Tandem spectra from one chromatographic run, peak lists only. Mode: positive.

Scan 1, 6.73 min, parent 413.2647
strong (>30%): 413.266
medium (5-30%): 301.141
weak (<5%): 107.074 107.967 120.082 120.988 133.068 140.069 146.148 158.964 171.004 188.027 189.015 201.006 220.094 302.144 352.984 353.269 355.261 376.388 410.299 411.253

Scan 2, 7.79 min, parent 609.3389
strong (>30%): 609.339
medium (5-30%): 158.964 430.912
weak (<5%): 118.970 120.986 127.148 144.063 177.111 177.128 178.992 184.887 198.862 198.997 264.168 334.837 339.153 413.264 426.876 431.911 476.236 605.382 607.323

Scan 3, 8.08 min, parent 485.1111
strong (>30%): 485.111
medium (5-30%): 158.963 283.175
weak (<5%): 133.086 133.100 149.044 177.112 207.033 223.064 224.064 225.044 226.044 227.040 239.149 281.051 282.049 283.049 284.177 299.064 300.061 352.898 356.069

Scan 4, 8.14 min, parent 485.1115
strong (>30%): 485.112
medium (5-30%): 158.964
weak (<5%): 133.085 149.044 207.032 223.063 224.063 225.042 225.060 226.042 281.049 282.051 283.046 283.175 298.082 299.061 299.079 300.062 356.071 357.065 372.100 413.265

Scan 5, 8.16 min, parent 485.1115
strong (>30%): 485.112
medium (5-30%): 158.963
weak (<5%): 133.086 177.113 207.033 223.064 224.064 225.043 225.064 226.043 227.042 281.051 282.052 283.175 298.084 299.063 301.058 315.181 352.899 373.096 413.264 465.377

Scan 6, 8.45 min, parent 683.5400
strong (>30%): 353.265
medium (5-30%): 158.964 352.897 354.269
weak (<5%): 120.987 274.882 355.272 413.265

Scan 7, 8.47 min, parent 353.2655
strong (>30%): 158.964 353.266
medium (5-30%): 304.260 350.266 351.248
weak (<5%): 109.100 115.962 119.088 120.986 133.985 151.097 159.967 176.993 265.252 282.283 292.261 293.262 305.246 305.263 310.312 351.200 351.269

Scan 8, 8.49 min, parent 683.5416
strong (>30%): 353.265
medium (5-30%): 158.964 274.880 276.877 352.897 354.268
weak (<5%): 120.987 140.067 174.936 184.888 410.854 412.852 413.265 428.871 430.913 452.798 542.861

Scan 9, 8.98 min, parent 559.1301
strong (>30%): 559.130
weak (<5%): 158.964 207.033 223.062 224.064 225.042 225.060 226.043 281.050 282.052 284.814 299.062 300.062 301.057 355.069 356.070 357.067 358.068 371.100 372.101 373.099 374.100

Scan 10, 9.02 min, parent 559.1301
strong (>30%): 559.130
weak (<5%): 158.963 207.032 223.063 224.063 225.043 225.061 226.043 227.041 281.050 282.051 283.048 285.010 286.009 299.061 300.062 355.069 356.070 357.067 371.100 372.101 373.098

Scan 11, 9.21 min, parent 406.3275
strong (>30%): 360.323 406.328
medium (5-30%): 158.964 361.326
weak (<5%): 133.085 195.124 250.176 283.261 284.271 290.900 362.330 403.215 403.249

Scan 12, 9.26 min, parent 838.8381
strong (>30%): 158.963 430.912
medium (5-30%): 184.888 431.917 456.837 592.812
weak (<5%): 178.992 294.939 566.889 728.787

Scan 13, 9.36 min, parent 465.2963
strong (>30%): 432.299
medium (5-30%): 158.964 391.223 392.229 417.276 418.277 433.302 463.280 465.297
weak (<5%): 107.966 120.987 133.085 290.900 292.892 335.161 353.171 377.284 390.217 409.234 434.309 447.287 463.356

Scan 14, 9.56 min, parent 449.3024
strong (>30%): 174.937 178.992 337.176 392.231 393.238 449.302
medium (5-30%): 120.986 158.963 315.177 338.179 377.208 394.241 395.245 447.286
weak (<5%): 107.966 133.085 176.935 178.881 290.899 378.212 411.250 447.222

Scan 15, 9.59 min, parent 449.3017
strong (>30%): 174.937 178.992 337.177 392.232 393.238 449.301
medium (5-30%): 120.986 158.963 176.935 178.880 315.178 338.180 377.208 378.212 394.242 411.248 447.287
weak (<5%): 179.878 391.223 407.338 445.365 447.229

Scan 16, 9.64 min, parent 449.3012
strong (>30%): 174.938 178.992 393.239 447.286
medium (5-30%): 120.987 158.963 176.935 308.908 315.180 337.177 377.210 392.232 394.241 447.344 449.301
weak (<5%): 118.973 178.882 290.900 311.124 391.222 447.243 447.375

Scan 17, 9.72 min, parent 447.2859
strong (>30%): 174.937 447.286
medium (5-30%): 120.987 158.963 176.935 178.992 392.234
weak (<5%): 107.965 147.100 174.013 178.882 195.123 290.900 315.178 337.176 341.017 384.195 393.239 405.358 411.249 443.333 444.335

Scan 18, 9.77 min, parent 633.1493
strong (>30%): 633.149
weak (<5%): 158.964 184.888 207.032 223.064 224.063 225.042 266.999 267.999 281.051 282.050 285.009 297.081 299.062 355.069 356.070 357.069 362.925 371.100 372.101 373.098 374.100

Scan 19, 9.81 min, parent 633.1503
strong (>30%): 633.149
medium (5-30%): 158.964 362.925
weak (<5%): 120.987 184.889 223.063 224.063 225.042 226.951 266.998 285.010 298.081 320.864 355.069 356.069 357.066 371.100 372.102 373.099 378.821 456.837 631.474

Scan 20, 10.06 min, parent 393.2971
strong (>30%): 120.986 149.023
medium (5-30%): 121.027 150.026 158.963 167.033 393.297
weak (<5%): 391.209

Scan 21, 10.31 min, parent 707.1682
strong (>30%): 158.964 707.168
medium (5-30%): 430.914
weak (<5%): 159.967 207.031 223.063 225.043 266.998 281.051 285.009 294.939 297.083 299.061 355.069 356.069 371.100 372.102 373.099 429.089 430.089 445.119 446.120

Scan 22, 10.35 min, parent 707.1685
strong (>30%): 158.963 707.168
medium (5-30%): 430.913
weak (<5%): 159.967 184.889 223.063 266.999 281.051 294.939 355.069 356.069 357.068 371.100 372.100 373.098 429.090 431.916 445.120 456.837

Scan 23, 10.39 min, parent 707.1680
strong (>30%): 158.964
medium (5-30%): 430.913 707.168
weak (<5%): 159.967 294.938 431.917

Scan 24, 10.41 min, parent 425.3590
strong (>30%): 425.359
medium (5-30%): 120.987
weak (<5%): 96.922 127.110 133.087 148.982 151.095 156.946 158.965 195.121 218.984 239.150 286.909 286.971 309.278 363.193 407.339 421.327 421.350 422.329 423.287 423.345

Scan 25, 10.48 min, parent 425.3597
strong (>30%): 425.359
medium (5-30%): 120.987 158.964 421.328 422.331 423.343
weak (<5%): 111.118 133.086 148.981 218.983 219.174 239.149 242.891 286.972 290.936 309.280 340.319 356.067 407.333 422.274 422.303 423.284

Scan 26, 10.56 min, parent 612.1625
strong (>30%): 158.963 223.063 225.042 281.051 297.082 299.061 355.069 430.913
medium (5-30%): 207.032 224.065 265.018 267.000 282.050 283.049 285.010 298.082 300.062 356.071 357.068 371.100 373.079 609.340

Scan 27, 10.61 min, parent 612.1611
strong (>30%): 158.963 430.912
medium (5-30%): 120.986 174.937 223.063 225.043 281.051 294.938 297.082 299.061 355.069 609.338
weak (<5%): 207.032 224.064 298.083 300.063 301.060 356.070 357.067 371.101 431.916 610.343

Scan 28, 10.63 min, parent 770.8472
strong (>30%): 158.963 362.925
medium (5-30%): 120.987 226.952 294.938 430.912
weak (<5%): 363.929 431.919 498.901 767.135 768.136 769.133

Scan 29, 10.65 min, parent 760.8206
strong (>30%): 158.963 352.896 430.913
medium (5-30%): 120.986 353.900 354.894 354.961 488.870 490.866
weak (<5%): 118.970 159.966 174.938 178.990 216.921 284.909 294.938 378.870 431.914 514.843

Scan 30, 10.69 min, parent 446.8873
strong (>30%): 174.937
medium (5-30%): 107.966 120.987 158.963 178.992 443.333
weak (<5%): 129.988 176.936 310.910 311.125 444.290 444.337 445.240 445.289 445.350

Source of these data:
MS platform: Bruker maXis II
Run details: run type: blank
Project: Lupine rhizosphere culture collection - Streptomyces sp. S29 coculture dataset
